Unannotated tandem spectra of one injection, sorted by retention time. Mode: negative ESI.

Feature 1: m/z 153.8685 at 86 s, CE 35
strong (>30%): 153.8679
medium (5-30%): 56.7782 89.7475 105.9496 64.8433 70.3369 145.6939

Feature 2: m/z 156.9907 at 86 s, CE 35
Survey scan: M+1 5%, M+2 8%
strong (>30%): 59.0135

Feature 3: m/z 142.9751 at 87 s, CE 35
strong (>30%): 59.0135
weak (<5%): 80.9163

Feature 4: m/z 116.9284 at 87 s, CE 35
strong (>30%): 99.9254 116.9281
medium (5-30%): 59.0134
weak (<5%): 107.3287 86.2515 69.2702 64.8000 105.6692 54.6383

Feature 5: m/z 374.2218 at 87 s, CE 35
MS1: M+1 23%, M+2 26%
strong (>30%): 116.9281 78.9184
medium (5-30%): 108.9014 92.9275 59.0135 135.8829 129.0400 67.9539

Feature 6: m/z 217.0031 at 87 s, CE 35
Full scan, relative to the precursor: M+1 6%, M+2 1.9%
strong (>30%): 59.0135
medium (5-30%): 174.9919 217.0028 64.0692

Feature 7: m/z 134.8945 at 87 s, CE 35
strong (>30%): 134.8941 99.9255
medium (5-30%): 61.0161 59.0135

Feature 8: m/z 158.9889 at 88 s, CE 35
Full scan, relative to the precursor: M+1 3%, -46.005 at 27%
strong (>30%): 59.0135
medium (5-30%): 61.0176
weak (<5%): 116.9279

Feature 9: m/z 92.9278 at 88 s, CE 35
strong (>30%): 65.0140 59.0134 59.6747 52.6864 71.2721 57.1093 57.9722 54.8672

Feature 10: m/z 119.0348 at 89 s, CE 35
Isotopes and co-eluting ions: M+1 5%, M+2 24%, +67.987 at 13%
strong (>30%): 59.0135

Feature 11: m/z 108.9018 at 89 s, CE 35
strong (>30%): 108.9015 65.2371 55.8928 72.4098 56.9989 93.6031 66.6645 58.1308

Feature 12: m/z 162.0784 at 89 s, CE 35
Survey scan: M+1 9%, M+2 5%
strong (>30%): 162.0779
medium (5-30%): 147.0545 53.0359 58.9576 93.1248 65.9219

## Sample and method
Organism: Vibrio cholerae
MS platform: Thermo Fusion Orbitrap
Study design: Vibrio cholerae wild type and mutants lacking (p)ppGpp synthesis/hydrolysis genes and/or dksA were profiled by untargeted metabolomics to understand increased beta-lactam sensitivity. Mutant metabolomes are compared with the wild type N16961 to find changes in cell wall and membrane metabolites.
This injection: strain: N16961 background; method: hilic neg; material: bacterial cells; sample source: Bacterial origin; factor: mutanat
Study: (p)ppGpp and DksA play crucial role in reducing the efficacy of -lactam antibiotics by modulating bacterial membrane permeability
